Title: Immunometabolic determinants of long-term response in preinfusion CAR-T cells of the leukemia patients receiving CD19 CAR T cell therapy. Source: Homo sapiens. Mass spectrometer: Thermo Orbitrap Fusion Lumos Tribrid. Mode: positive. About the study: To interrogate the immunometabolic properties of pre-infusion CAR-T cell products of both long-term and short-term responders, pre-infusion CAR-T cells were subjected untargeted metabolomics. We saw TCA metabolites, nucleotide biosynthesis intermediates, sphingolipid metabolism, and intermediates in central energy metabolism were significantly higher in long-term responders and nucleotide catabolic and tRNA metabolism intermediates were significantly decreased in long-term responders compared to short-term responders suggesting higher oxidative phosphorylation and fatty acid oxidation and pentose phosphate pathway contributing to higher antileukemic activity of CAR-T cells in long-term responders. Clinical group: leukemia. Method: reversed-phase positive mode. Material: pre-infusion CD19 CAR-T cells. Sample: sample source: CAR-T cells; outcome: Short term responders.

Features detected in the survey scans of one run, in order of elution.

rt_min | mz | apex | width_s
12.04 | 156.1131 | 1.7e5 | 4
12.04 | 152.1182 | 1.6e5 | 4
12.05 | 140.9956 | 1.4e6 | 3
12.05 | 239.9668 | 1.3e6 | 2
12.05 | 139.0177 | 1.1e6 | 3
12.05 | 128.1181 | 1.1e6 | 4
12.05 | 275.9124 | 9.9e5 | 3
12.05 | 128.0192 | 9.8e5 | 3
12.05 | 110.0086 | 9.4e5 | 3
12.05 | 122.0713 | 9.2e5 | 9
12.05 | 143.9590 | 8.2e5 | 3
12.05 | 282.9051 | 8.0e5 | 2
12.05 | 112.9783 | 7.4e5 | 3
12.05 | 154.0049 | 7.1e5 | 3
12.05 | 207.0175 | 6.7e5 | 4
12.05 | 142.9912 | 6.5e5 | 3
12.05 | 300.8780 | 6.1e5 | 2
12.05 | 143.9809 | 5.5e5 | 3
12.05 | 161.9695 | 5.2e5 | 3
12.05 | 257.9395 | 5.0e5 | 2
12.05 | 137.0821 | 4.9e5 | 3
12.05 | 291.8898 | 4.9e5 | 3
12.05 | 181.9883 | 4.8e5 | 3
12.05 | 155.1291 | 4.8e5 | 4
12.05 | 403.8751 | 4.8e5 | 2
12.05 | 214.9175 | 4.7e5 | 2
12.05 | 291.9276 | 4.6e5 | 2
12.05 | 185.9835 | 4.4e5 | 3
12.05 | 399.7696 | 4.3e5 | 3
12.05 | 152.9471 | 4.3e5 | 2
12.05 | 270.9197 | 4.2e5 | 2
12.05 | 101.5087 | 3.9e5 | 3
12.05 | 129.1021 | 3.8e5 | 6
12.05 | 293.8852 | 3.8e5 | 3
12.05 | 188.9786 | 3.8e5 | 3
12.05 | 114.1025 | 3.6e5 | 2
12.05 | 266.9276 | 3.5e5 | 2
12.05 | 109.0759 | 3.5e5 | 5
12.05 | 116.9718 | 3.3e5 | 3
12.05 | 332.9165 | 3.2e5 | 2
12.05 | 314.9437 | 3.2e5 | 2
12.05 | 102.5355 | 3.0e5 | 3
12.05 | 145.9544 | 2.9e5 | 3
12.05 | 142.0975 | 2.7e5 | 4
12.05 | 209.0130 | 2.7e5 | 4
12.05 | 350.8925 | 2.6e5 | 2
12.05 | 130.0974 | 2.5e5 | 4
12.05 | 334.9128 | 2.4e5 | 2
12.05 | 189.1135 | 2.3e5 | 3
12.05 | 163.9649 | 2.2e5 | 4
12.05 | 142.9836 | 1.9e5 | 3
12.05 | 171.0056 | 1.8e5 | 3
12.05 | 100.0243 | 1.8e5 | 3
12.05 | 144.9568 | 1.7e5 | 4
12.05 | 267.9783 | 1.6e5 | 5
12.06 | 223.9885 | 7.2e5 | 9
12.06 | 140.9616 | 7.0e5 | 3
12.06 | 111.5218 | 6.0e5 | 3
12.06 | 113.0166 | 3.6e5 | 4
12.06 | 140.9856 | 2.8e5 | 5
12.06 | 100.0139 | 2.3e5 | 3
12.06 | 129.9791 | 2.3e5 | 3
12.06 | 167.9863 | 1.7e5 | 5
12.07 | 113.9635 | 1.0e6 | 2
12.07 | 115.9640 | 9.4e5 | 3
12.07 | 112.9667 | 4.9e5 | 4
12.07 | 156.9906 | 4.7e5 | 4
12.07 | 165.9909 | 4.0e5 | 4
12.07 | 100.0111 | 3.7e5 | 4
12.07 | 235.9624 | 3.5e5 | 3
12.07 | 117.9595 | 3.4e5 | 4
12.07 | 233.9668 | 3.0e5 | 3
12.07 | 111.5194 | 2.5e5 | 3
12.07 | 112.5196 | 2.0e5 | 3
12.08 | 111.0916 | 1.3e6 | 2
12.08 | 147.0309 | 5.7e5 | 4
12.08 | 486.4524 | 5.7e5 | 5
12.08 | 137.9874 | 5.5e5 | 3
12.08 | 132.0035 | 5.3e5 | 4
12.08 | 490.8176 | 4.9e5 | 4
12.08 | 173.0301 | 3.4e5 | 4
12.08 | 484.4369 | 3.3e5 | 3
12.08 | 527.8498 | 3.3e5 | 4
12.08 | 150.0142 | 3.2e5 | 4
12.08 | 158.9860 | 1.9e5 | 5
12.09 | 123.0792 | 1.4e6 | 3
12.09 | 158.9613 | 1.3e6 | 4
12.09 | 186.9564 | 6.2e5 | 4
12.09 | 138.0661 | 3.5e5 | 7
12.09 | 164.1182 | 3.5e5 | 4
12.09 | 139.0741 | 3.4e5 | 5
12.09 | 156.0767 | 2.3e5 | 8
12.09 | 112.0505 | 2.0e5 | 5
12.09 | 111.9844 | 1.7e5 | 4
12.10 | 125.0838 | 7.9e5 | 4
12.10 | 131.1178 | 7.2e5 | 10
12.10 | 166.0975 | 3.2e5 | 5
12.10 | 161.0821 | 3.2e5 | 7
12.10 | 176.1058 | 2.5e5 | 4
12.10 | 121.0635 | 2.2e5 | 8
